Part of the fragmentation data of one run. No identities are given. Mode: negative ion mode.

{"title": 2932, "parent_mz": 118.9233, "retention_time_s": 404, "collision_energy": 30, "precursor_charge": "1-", "MZ": [65.998, 69.716, 85.684, 93.690, 99.294, 118.924], "rel_int": [3, 3, 3, 4, 4, 100]}

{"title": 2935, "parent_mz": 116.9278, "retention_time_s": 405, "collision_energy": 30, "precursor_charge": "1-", "MZ": [52.904, 99.926, 116.928], "rel_int": [1, 25, 100]}

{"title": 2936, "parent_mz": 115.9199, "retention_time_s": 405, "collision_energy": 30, "MZ": [89.015, 99.926, 115.920], "rel_int": [42, 100, 69]}

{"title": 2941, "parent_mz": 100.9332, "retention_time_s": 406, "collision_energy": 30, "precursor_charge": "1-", "MZ": [99.926, 100.933], "rel_int": [100, 88]}

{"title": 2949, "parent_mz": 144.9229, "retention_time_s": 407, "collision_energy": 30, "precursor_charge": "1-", "MZ": [62.915, 100.933, 107.498, 112.700, 115.920], "rel_int": [13, 43, 13, 13, 100]}

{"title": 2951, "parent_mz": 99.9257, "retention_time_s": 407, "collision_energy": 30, "MZ": [62.611, 74.772, 76.370, 99.926], "rel_int": [1, 1, 1, 100]}

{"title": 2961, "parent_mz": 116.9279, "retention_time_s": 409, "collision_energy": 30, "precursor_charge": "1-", "MZ": [99.926, 116.928], "rel_int": [26, 100]}

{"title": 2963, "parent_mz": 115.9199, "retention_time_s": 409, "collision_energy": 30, "MZ": [67.057, 89.015, 99.926, 115.920], "rel_int": [12, 34, 100, 37]}

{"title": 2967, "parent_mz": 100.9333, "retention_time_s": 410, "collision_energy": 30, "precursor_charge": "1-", "MZ": [99.926, 100.933], "rel_int": [100, 96]}

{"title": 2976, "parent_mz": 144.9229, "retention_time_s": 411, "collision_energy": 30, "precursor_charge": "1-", "MZ": [73.070, 100.934, 115.920], "rel_int": [16, 28, 100]}

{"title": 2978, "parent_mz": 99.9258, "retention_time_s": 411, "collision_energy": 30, "MZ": [72.045, 97.737, 99.926], "rel_int": [2, 2, 100]}

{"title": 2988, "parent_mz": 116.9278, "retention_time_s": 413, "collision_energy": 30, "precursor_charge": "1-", "MZ": [99.926, 116.928], "rel_int": [24, 100]}

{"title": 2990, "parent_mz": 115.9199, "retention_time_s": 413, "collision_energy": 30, "MZ": [61.951, 89.015, 99.926, 115.920], "rel_int": [12, 28, 100, 42]}

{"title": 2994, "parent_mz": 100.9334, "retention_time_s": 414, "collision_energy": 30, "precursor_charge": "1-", "MZ": [53.921, 55.946, 100.933], "rel_int": [1, 1, 100]}

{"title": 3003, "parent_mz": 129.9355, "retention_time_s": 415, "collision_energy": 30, "MZ": [54.893, 74.070, 88.040, 99.926, 116.928, 117.119], "rel_int": [1, 2, 100, 9, 3, 2]}

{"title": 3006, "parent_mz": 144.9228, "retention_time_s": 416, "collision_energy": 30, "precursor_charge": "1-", "MZ": [56.733, 57.120, 115.920, 135.373], "rel_int": [44, 47, 100, 48]}

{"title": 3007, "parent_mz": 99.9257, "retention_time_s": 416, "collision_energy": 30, "MZ": [99.926], "rel_int": [100]}

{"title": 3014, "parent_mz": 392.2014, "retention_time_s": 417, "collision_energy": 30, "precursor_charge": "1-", "MZ": [88.040, 111.322, 130.062, 150.588, 357.507], "rel_int": [77, 50, 100, 45, 48]}

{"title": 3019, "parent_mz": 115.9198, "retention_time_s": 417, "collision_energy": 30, "MZ": [51.079, 65.015, 89.015, 99.926, 115.920], "rel_int": [10, 12, 40, 100, 39]}

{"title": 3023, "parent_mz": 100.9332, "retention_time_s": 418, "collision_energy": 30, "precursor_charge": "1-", "MZ": [56.258, 58.728, 100.933], "rel_int": [2, 2, 100]}

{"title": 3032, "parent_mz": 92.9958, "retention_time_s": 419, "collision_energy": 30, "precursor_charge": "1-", "MZ": [57.367, 58.121, 65.014, 69.681, 70.861, 92.996], "rel_int": [10, 10, 31, 12, 10, 100]}

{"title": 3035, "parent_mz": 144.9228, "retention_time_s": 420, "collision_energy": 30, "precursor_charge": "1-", "MZ": [77.051, 100.933, 115.920, 116.049], "rel_int": [48, 64, 100, 56]}

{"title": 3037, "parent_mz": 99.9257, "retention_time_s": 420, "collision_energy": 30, "MZ": [56.742, 58.311, 59.778, 99.926], "rel_int": [3, 3, 3, 100]}

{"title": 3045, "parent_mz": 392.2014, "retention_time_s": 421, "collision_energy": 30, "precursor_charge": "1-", "MZ": [61.013, 75.881, 130.062, 135.847, 162.954, 165.172, 263.756], "rel_int": [57, 51, 100, 52, 49, 52, 58]}

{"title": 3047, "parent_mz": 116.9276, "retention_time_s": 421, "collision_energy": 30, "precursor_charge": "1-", "MZ": [73.030, 99.926, 100.926, 116.928], "rel_int": [1, 25, 1, 100]}

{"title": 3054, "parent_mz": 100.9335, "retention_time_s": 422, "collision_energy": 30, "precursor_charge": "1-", "MZ": [59.376, 72.680, 93.883, 100.933], "rel_int": [2, 3, 3, 100]}

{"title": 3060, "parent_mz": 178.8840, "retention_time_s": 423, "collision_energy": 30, "MZ": [78.959, 92.995, 94.958, 110.985, 130.993, 178.884], "rel_int": [100, 4, 2, 12, 2, 2]}

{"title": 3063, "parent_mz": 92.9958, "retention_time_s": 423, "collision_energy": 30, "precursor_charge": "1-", "MZ": [65.015, 91.224, 92.996], "rel_int": [19, 7, 100]}

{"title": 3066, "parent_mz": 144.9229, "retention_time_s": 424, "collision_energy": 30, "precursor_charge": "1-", "MZ": [91.907, 104.995, 115.920], "rel_int": [48, 80, 100]}

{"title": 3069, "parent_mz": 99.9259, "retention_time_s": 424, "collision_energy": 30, "MZ": [76.947, 99.926], "rel_int": [4, 100]}

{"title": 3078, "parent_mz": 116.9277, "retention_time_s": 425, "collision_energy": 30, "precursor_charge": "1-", "MZ": [99.926, 116.928], "rel_int": [25, 100]}

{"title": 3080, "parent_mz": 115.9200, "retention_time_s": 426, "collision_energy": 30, "MZ": [65.014, 89.014, 99.926, 115.920], "rel_int": [11, 24, 100, 19]}

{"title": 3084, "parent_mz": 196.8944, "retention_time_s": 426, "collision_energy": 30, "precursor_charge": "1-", "MZ": [81.975, 99.987, 128.995, 130.992, 150.136, 176.998, 196.893], "rel_int": [17, 17, 18, 26, 16, 32, 100]}

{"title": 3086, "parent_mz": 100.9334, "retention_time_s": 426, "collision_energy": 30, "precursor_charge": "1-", "MZ": [53.663, 57.408, 69.757, 77.502, 100.933], "rel_int": [2, 2, 2, 2, 100]}

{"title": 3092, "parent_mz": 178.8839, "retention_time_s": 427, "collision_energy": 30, "MZ": [78.959, 91.883, 92.996, 94.020, 110.984, 130.993, 158.988, 176.885], "rel_int": [100, 3, 4, 2, 46, 2, 3, 2]}

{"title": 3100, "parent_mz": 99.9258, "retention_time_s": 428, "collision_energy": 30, "MZ": [58.538, 79.903, 88.247, 99.926], "rel_int": [2, 2, 2, 100]}

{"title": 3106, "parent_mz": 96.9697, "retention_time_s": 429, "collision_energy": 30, "MZ": [58.083, 78.959, 96.970], "rel_int": [2, 100, 9]}

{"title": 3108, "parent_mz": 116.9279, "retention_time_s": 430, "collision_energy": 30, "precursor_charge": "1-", "MZ": [99.926, 116.928], "rel_int": [23, 100]}

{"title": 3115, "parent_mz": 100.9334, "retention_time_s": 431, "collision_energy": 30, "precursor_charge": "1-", "MZ": [56.934, 94.913, 100.933], "rel_int": [1, 2, 100]}

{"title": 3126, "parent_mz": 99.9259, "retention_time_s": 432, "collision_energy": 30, "MZ": [52.632, 54.224, 59.420, 99.926], "rel_int": [2, 2, 2, 100]}

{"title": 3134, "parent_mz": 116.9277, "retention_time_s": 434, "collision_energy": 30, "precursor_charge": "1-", "MZ": [99.926, 116.928], "rel_int": [26, 100]}

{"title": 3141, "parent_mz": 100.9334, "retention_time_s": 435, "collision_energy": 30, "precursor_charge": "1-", "MZ": [59.396, 61.731, 65.119, 70.854, 73.894, 94.410, 100.933], "rel_int": [2, 2, 2, 2, 2, 2, 100]}

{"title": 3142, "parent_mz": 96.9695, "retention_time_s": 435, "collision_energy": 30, "MZ": [61.668, 65.717, 70.813, 78.959, 96.969], "rel_int": [2, 2, 2, 100, 9]}

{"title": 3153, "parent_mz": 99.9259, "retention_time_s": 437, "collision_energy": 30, "MZ": [53.008, 56.934, 58.291, 58.349, 68.480, 70.180, 87.444, 99.926], "rel_int": [2, 2, 2, 2, 2, 2, 2, 100]}

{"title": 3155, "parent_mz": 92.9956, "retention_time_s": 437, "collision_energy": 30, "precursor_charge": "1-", "MZ": [50.909, 64.961, 65.014, 92.996], "rel_int": [8, 8, 34, 100]}

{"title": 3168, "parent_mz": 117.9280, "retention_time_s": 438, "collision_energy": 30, "MZ": [72.009, 74.025, 100.926, 117.928], "rel_int": [36, 100, 1, 4]}

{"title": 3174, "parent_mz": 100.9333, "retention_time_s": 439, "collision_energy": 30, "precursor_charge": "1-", "MZ": [95.031, 100.933], "rel_int": [2, 100]}

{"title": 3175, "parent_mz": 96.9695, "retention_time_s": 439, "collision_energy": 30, "MZ": [58.917, 78.959, 96.970], "rel_int": [1, 100, 12]}

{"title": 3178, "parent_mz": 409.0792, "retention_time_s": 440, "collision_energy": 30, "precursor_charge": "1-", "MZ": [56.554, 64.234, 73.801, 98.569, 104.169, 126.184, 290.026], "rel_int": [49, 54, 55, 57, 57, 58, 100]}

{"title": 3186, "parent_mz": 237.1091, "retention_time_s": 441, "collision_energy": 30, "MZ": [60.025, 62.888, 79.980, 216.989], "rel_int": [21, 22, 32, 100]}

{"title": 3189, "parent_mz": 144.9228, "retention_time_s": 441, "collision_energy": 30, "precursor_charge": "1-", "MZ": [53.193, 104.996, 115.920, 139.858], "rel_int": [38, 39, 100, 50]}

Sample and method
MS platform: Thermo Q Exactive HF hybrid Orbitrap
Study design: HEK293T cells transfected with GFP or SCCPDH-Myc were treated with DMSO or the CF corrector VX-445 to probe the off-target SCCPDH. Untargeted metabolomics tests whether SCCPDH overexpression alters amino acid metabolism and whether VX-445 gives opposite changes.
Sample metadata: run type: pooled QC; chromatography: HILIC; XBridge BEH Amide (100 x 2.1mm,2.5um); material: HEK cells
Title: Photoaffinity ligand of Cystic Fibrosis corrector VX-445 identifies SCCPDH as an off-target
